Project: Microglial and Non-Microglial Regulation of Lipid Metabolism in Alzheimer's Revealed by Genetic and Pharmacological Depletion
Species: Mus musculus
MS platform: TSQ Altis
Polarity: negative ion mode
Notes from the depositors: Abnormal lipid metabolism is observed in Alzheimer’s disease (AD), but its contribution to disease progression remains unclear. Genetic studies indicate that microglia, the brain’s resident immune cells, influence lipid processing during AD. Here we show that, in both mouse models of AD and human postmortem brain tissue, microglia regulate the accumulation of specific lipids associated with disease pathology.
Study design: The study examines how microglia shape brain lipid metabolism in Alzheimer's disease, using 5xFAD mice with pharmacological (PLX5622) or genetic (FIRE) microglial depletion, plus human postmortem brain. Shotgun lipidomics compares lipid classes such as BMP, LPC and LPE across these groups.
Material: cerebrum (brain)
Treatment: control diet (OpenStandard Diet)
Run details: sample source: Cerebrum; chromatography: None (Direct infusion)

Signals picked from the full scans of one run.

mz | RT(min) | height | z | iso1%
820.9 | 0.35 | 4.4e4 | - | -
845.8 | 0.35 | 4.4e4 | - | -
784.3 | 0.35 | 4.3e4 | - | -
785.3 | 0.35 | 3.9e4 | - | -
617.4 | 0.35 | 3.8e4 | - | -
908.5 | 0.35 | 3.6e4 | - | -
875.5 | 0.35 | 2.9e4 | - | -
958.6 | 0.35 | 2.9e4 | - | -
870.1 | 0.35 | 2.7e4 | - | -
971.6 | 0.35 | 2.6e4 | - | -
874.5 | 0.35 | 2.3e4 | - | -
704.5 | 0.35 | 2.2e4 | - | -
968.3 | 0.35 | 2.0e4 | - | -
719.8 | 0.35 | 1.9e4 | - | -
630.1 | 0.35 | 1.8e4 | - | -
873.4 | 0.35 | 1.7e4 | - | -
850.5 | 0.36 | 5.1e4 | - | -
607.2 | 0.36 | 3.3e4 | - | -
628.4 | 0.36 | 3.3e4 | - | -
910.3 | 0.36 | 3.2e4 | - | -
924.9 | 0.36 | 3.1e4 | - | -
893.8 | 0.36 | 2.8e4 | - | -
940.8 | 0.36 | 2.4e4 | - | -
624.4 | 0.36 | 2.4e4 | - | -
931.8 | 0.36 | 2.2e4 | - | -
913.9 | 0.36 | 2.1e4 | - | -
996.7 | 0.36 | 1.7e4 | - | -
603.5 | 0.37 | 4.1e4 | - | -
868.4 | 0.37 | 3.8e4 | - | -
918.1 | 0.37 | 3.6e4 | 1 | 59
935.6 | 0.37 | 3.1e4 | 1 | 81
899.6 | 0.37 | 2.7e4 | - | -
976.5 | 0.37 | 2.5e4 | 1 | 77
907.8 | 0.37 | 2.4e4 | - | -
654.3 | 0.37 | 2.3e4 | - | -
946.2 | 0.37 | 2.1e4 | - | -
975.5 | 0.37 | 1.6e4 | - | -
711.5 | 0.39 | 4.5e4 | - | -
613.5 | 0.39 | 4.3e4 | - | -
612.4 | 0.39 | 3.1e4 | - | -
615.5 | 0.39 | 3.1e4 | - | -
944.4 | 0.39 | 2.1e4 | - | -
917.2 | 0.39 | 2.0e4 | - | -
658.4 | 0.40 | 4.4e4 | - | -
854.6 | 0.40 | 4.0e4 | - | -
900.6 | 0.40 | 3.2e4 | - | -
877.5 | 0.40 | 2.8e4 | - | -
998.7 | 0.40 | 2.6e4 | - | -
942.7 | 0.40 | 2.6e4 | - | -
993.6 | 0.40 | 2.2e4 | - | -
929.8 | 0.41 | 2.8e4 | - | -
648.5 | 0.41 | 2.7e4 | - | -
638.0 | 0.41 | 2.3e4 | - | -
984.5 | 0.41 | 2.1e4 | - | -
996.0 | 0.41 | 2.0e4 | - | -
624.1 | 0.41 | 2.0e4 | - | -
640.7 | 0.41 | 1.4e4 | - | -
950.6 | 0.43 | 3.7e4 | - | -
670.2 | 0.43 | 3.2e4 | - | -
967.5 | 0.43 | 2.9e4 | - | -
710.6 | 0.43 | 2.1e4 | - | -
989.5 | 0.43 | 2.0e4 | - | -
969.0 | 0.43 | 1.5e4 | - | -
930.7 | 0.44 | 4.3e4 | - | -
922.4 | 0.44 | 3.4e4 | - | -
992.8 | 0.44 | 3.0e4 | - | -
667.5 | 0.44 | 2.1e4 | - | -
956.9 | 0.44 | 2.1e4 | - | -
937.7 | 0.45 | 2.6e4 | - | -
982.2 | 0.45 | 2.3e4 | - | -
970.4 | 0.45 | 2.2e4 | - | -
961.9 | 0.45 | 2.2e4 | - | -
662.5 | 0.45 | 2.1e4 | - | -
966.4 | 0.45 | 2.0e4 | - | -
828.5 | 0.47 | 4.8e4 | - | -
611.3 | 0.47 | 3.7e4 | - | -
683.4 | 0.47 | 3.4e4 | - | -
635.2 | 0.47 | 3.0e4 | - | -
652.8 | 0.47 | 2.7e4 | - | -
926.0 | 0.47 | 2.4e4 | - | -
957.4 | 0.47 | 2.3e4 | - | -
978.5 | 0.47 | 2.3e4 | - | -
936.2 | 0.47 | 1.7e4 | - | -
712.6 | 0.48 | 4.2e4 | - | -
993.5 | 0.48 | 3.9e4 | - | -
959.5 | 0.48 | 3.4e4 | - | -
735.8 | 0.48 | 2.6e4 | - | -
692.4 | 0.48 | 2.5e4 | - | -
976.9 | 0.48 | 2.1e4 | - | -
983.7 | 0.48 | 1.8e4 | - | -
621.0 | 0.49 | 2.8e4 | - | -
985.1 | 0.49 | 2.6e4 | 1 | 90
997.8 | 0.49 | 2.4e4 | - | -
971.9 | 0.49 | 2.3e4 | - | -
929.1 | 0.49 | 2.2e4 | - | -
940.5 | 0.49 | 1.9e4 | - | -
912.6 | 0.51 | 3.8e4 | - | -
909.9 | 0.51 | 3.0e4 | - | -
945.7 | 0.51 | 2.9e4 | - | -
648.1 | 0.51 | 2.6e4 | - | -
903.3 | 0.51 | 2.2e4 | - | -
758.8 | 0.52 | 6.0e4 | - | -
675.4 | 0.52 | 4.7e4 | - | -
914.6 | 0.52 | 4.0e4 | - | -
857.0 | 0.52 | 3.8e4 | - | -
986.7 | 0.52 | 3.5e4 | - | -
924.5 | 0.52 | 3.1e4 | - | -
984.2 | 0.52 | 2.5e4 | - | -
933.8 | 0.52 | 2.2e4 | - | -
603.3 | 0.54 | 3.6e4 | - | -
872.5 | 0.54 | 3.4e4 | - | -
916.9 | 0.54 | 3.2e4 | - | -
980.5 | 0.54 | 2.9e4 | - | -
979.3 | 0.54 | 2.9e4 | - | -
995.5 | 0.54 | 2.6e4 | - | -
954.3 | 0.54 | 2.5e4 | - | -
955.8 | 0.54 | 1.9e4 | - | -
878.3 | 0.55 | 3.4e4 | - | -
681.6 | 0.55 | 3.3e4 | - | -
974.9 | 0.55 | 2.8e4 | - | -
928.5 | 0.55 | 2.4e4 | - | -
736.5 | 0.56 | 4.6e4 | - | -
853.8 | 0.56 | 3.5e4 | - | -
921.3 | 0.56 | 3.3e4 | - | -
968.3 | 0.56 | 2.2e4 | - | -
633.1 | 0.56 | 1.7e4 | - | -
711.8 | 0.56 | 1.4e4 | - | -
643.4 | 0.58 | 5.8e4 | - | -
703.5 | 0.58 | 5.4e4 | - | -
733.4 | 0.58 | 4.3e4 | - | -
907.6 | 0.58 | 4.3e4 | - | -
813.8 | 0.58 | 4.2e4 | - | -
987.6 | 0.58 | 4.0e4 | - | -
694.3 | 0.58 | 3.3e4 | - | -
923.5 | 0.58 | 2.9e4 | - | -
964.4 | 0.58 | 2.6e4 | - | -
604.0 | 0.58 | 2.0e4 | - | -
884.3 | 0.59 | 4.7e4 | - | -
956.6 | 0.59 | 3.3e4 | - | -
943.2 | 0.59 | 3.2e4 | - | -
980.8 | 0.59 | 3.0e4 | - | -
625.4 | 0.59 | 2.8e4 | - | -
852.0 | 0.59 | 2.8e4 | - | -
641.6 | 0.59 | 2.6e4 | - | -
932.1 | 0.59 | 2.5e4 | - | -
940.9 | 0.59 | 1.9e4 | - | -
606.6 | 0.60 | 3.2e4 | - | -
854.8 | 0.60 | 2.8e4 | - | -
930.2 | 0.60 | 2.6e4 | - | -
663.6 | 0.62 | 3.6e4 | - | -
640.4 | 0.62 | 3.1e4 | - | -
996.5 | 0.62 | 3.0e4 | - | -
641.3 | 0.62 | 3.0e4 | - | -
958.9 | 0.62 | 2.9e4 | - | -
874.4 | 0.62 | 2.8e4 | - | -
987.1 | 0.62 | 2.7e4 | - | -
998.1 | 0.62 | 2.6e4 | - | -
920.3 | 0.62 | 2.2e4 | - | -
872.1 | 0.63 | 3.5e4 | - | -
671.0 | 0.63 | 3.2e4 | - | -
658.1 | 0.63 | 2.2e4 | - | -
910.9 | 0.63 | 2.1e4 | - | -
611.8 | 0.63 | 1.3e4 | - | -
672.5 | 0.64 | 6.0e4 | - | -
897.7 | 0.64 | 4.1e4 | - | -
676.4 | 0.64 | 3.7e4 | - | -
900.8 | 0.64 | 3.0e4 | - | -
993.0 | 0.64 | 2.7e4 | - | -
621.9 | 0.64 | 2.2e4 | - | -
624.1 | 0.64 | 2.2e4 | - | -
973.4 | 0.66 | 2.8e4 | - | -
870.1 | 0.66 | 2.8e4 | - | -
969.6 | 0.66 | 2.3e4 | - | -
926.0 | 0.66 | 2.2e4 | - | -
671.7 | 0.66 | 2.0e4 | - | -
797.5 | 0.67 | 9.2e4 | - | -
892.7 | 0.67 | 5.4e4 | - | -
960.4 | 0.67 | 3.7e4 | 1 | 86
977.9 | 0.67 | 3.1e4 | 1 | 87
939.2 | 0.67 | 2.9e4 | - | -
934.2 | 0.67 | 2.2e4 | - | -
932.9 | 0.67 | 2.1e4 | - | -
692.3 | 0.68 | 3.3e4 | - | -
628.2 | 0.68 | 3.0e4 | - | -
642.1 | 0.68 | 2.8e4 | - | -
606.4 | 0.68 | 2.4e4 | - | -
947.9 | 0.68 | 2.2e4 | - | -
997.0 | 0.68 | 2.2e4 | - | -
985.0 | 0.68 | 1.9e4 | - | -
616.4 | 0.70 | 4.4e4 | - | -
943.6 | 0.70 | 3.0e4 | - | -
893.2 | 0.70 | 2.9e4 | - | -
935.1 | 0.70 | 2.9e4 | 1 | 66
974.2 | 0.70 | 2.8e4 | - | -
957.8 | 0.70 | 2.8e4 | - | -
629.0 | 0.70 | 2.5e4 | - | -
902.1 | 0.70 | 2.5e4 | - | -
813.4 | 0.71 | 4.6e4 | - | -
706.5 | 0.71 | 4.1e4 | - | -
896.6 | 0.71 | 3.5e4 | - | -
737.0 | 0.71 | 3.3e4 | - | -
636.4 | 0.71 | 3.2e4 | - | -
731.1 | 0.72 | 3.9e4 | - | -
915.3 | 0.72 | 3.9e4 | - | -
912.3 | 0.72 | 3.2e4 | - | -
933.5 | 0.72 | 3.0e4 | - | -
900.4 | 0.72 | 3.0e4 | - | -
625.0 | 0.72 | 2.2e4 | - | -
761.9 | 0.74 | 6.5e4 | - | -
908.4 | 0.74 | 4.5e4 | - | -
906.3 | 0.75 | 3.8e4 | - | -
829.5 | 0.75 | 3.3e4 | - | -
855.9 | 0.75 | 2.8e4 | - | -
680.1 | 0.75 | 2.4e4 | - | -
931.2 | 0.75 | 1.8e4 | - | -
932.8 | 0.75 | 1.7e4 | - | -
827.7 | 0.76 | 5.6e4 | - | -
868.4 | 0.76 | 4.1e4 | - | -
676.2 | 0.76 | 3.8e4 | - | -
830.0 | 0.76 | 3.6e4 | - | -
630.5 | 0.76 | 3.6e4 | - | -
965.6 | 0.76 | 3.5e4 | - | -
960.6 | 0.76 | 3.4e4 | - | -
944.1 | 0.76 | 3.4e4 | - | -
707.1 | 0.76 | 2.9e4 | - | -
901.6 | 0.76 | 2.6e4 | - | -
650.1 | 0.76 | 2.0e4 | - | -
784.4 | 0.78 | 6.0e4 | - | -
656.5 | 0.78 | 3.4e4 | - | -
932.4 | 0.78 | 3.3e4 | - | -
955.9 | 0.78 | 2.9e4 | - | -
878.0 | 0.78 | 2.9e4 | - | -
711.8 | 0.78 | 2.6e4 | - | -
621.4 | 0.79 | 3.9e4 | - | -
995.5 | 0.79 | 3.1e4 | - | -
948.3 | 0.79 | 3.1e4 | - | -
990.9 | 0.79 | 3.0e4 | - | -
993.5 | 0.79 | 2.6e4 | - | -
929.8 | 0.79 | 2.2e4 | - | -
759.3 | 0.80 | 5.8e4 | - | -
923.6 | 0.80 | 3.8e4 | - | -
930.4 | 0.80 | 3.4e4 | - | -
980.4 | 0.80 | 2.9e4 | - | -
898.0 | 0.80 | 2.6e4 | - | -
949.8 | 0.80 | 2.3e4 | - | -
964.3 | 0.80 | 2.2e4 | - | -
613.4 | 0.82 | 6.8e4 | - | -
771.8 | 0.82 | 4.3e4 | - | -
989.4 | 0.82 | 4.0e4 | - | -
959.5 | 0.82 | 4.0e4 | - | -
913.2 | 0.82 | 3.2e4 | - | -
912.0 | 0.82 | 2.3e4 | - | -
969.9 | 0.82 | 2.0e4 | - | -
988.1 | 0.83 | 3.9e4 | - | -
999.4 | 0.83 | 3.3e4 | - | -
937.8 | 0.83 | 2.3e4 | - | -
958.1 | 0.84 | 4.3e4 | - | -
853.1 | 0.84 | 3.8e4 | - | -
953.0 | 0.84 | 2.3e4 | - | -
813.4 | 0.86 | 6.1e4 | - | -
637.7 | 0.86 | 5.7e4 | - | -
697.3 | 0.86 | 4.5e4 | - | -
954.2 | 0.86 | 3.2e4 | - | -
861.4 | 0.87 | 6.0e4 | - | -
817.2 | 0.87 | 3.3e4 | - | -
936.8 | 0.87 | 2.9e4 | - | -
973.6 | 0.87 | 2.1e4 | - | -
904.7 | 0.88 | 5.0e4 | - | -
953.6 | 0.88 | 2.5e4 | - | -
649.8 | 0.88 | 1.8e4 | - | -
922.7 | 0.90 | 4.2e4 | - | -
967.9 | 0.90 | 3.1e4 | - | -
978.4 | 0.90 | 2.8e4 | - | -
650.9 | 0.90 | 2.8e4 | - | -
896.9 | 0.90 | 2.7e4 | - | -
897.7 | 0.91 | 6.3e4 | - | -
894.0 | 0.91 | 3.8e4 | - | -
982.0 | 0.91 | 3.5e4 | - | -
955.5 | 0.91 | 3.0e4 | - | -
645.4 | 0.92 | 4.7e4 | - | -
647.0 | 0.92 | 4.4e4 | - | -
925.6 | 0.92 | 3.5e4 | - | -
606.0 | 0.92 | 3.0e4 | - | -
876.0 | 0.94 | 2.8e4 | - | -
715.4 | 0.95 | 4.2e4 | - | -
969.6 | 0.95 | 2.4e4 | - | -
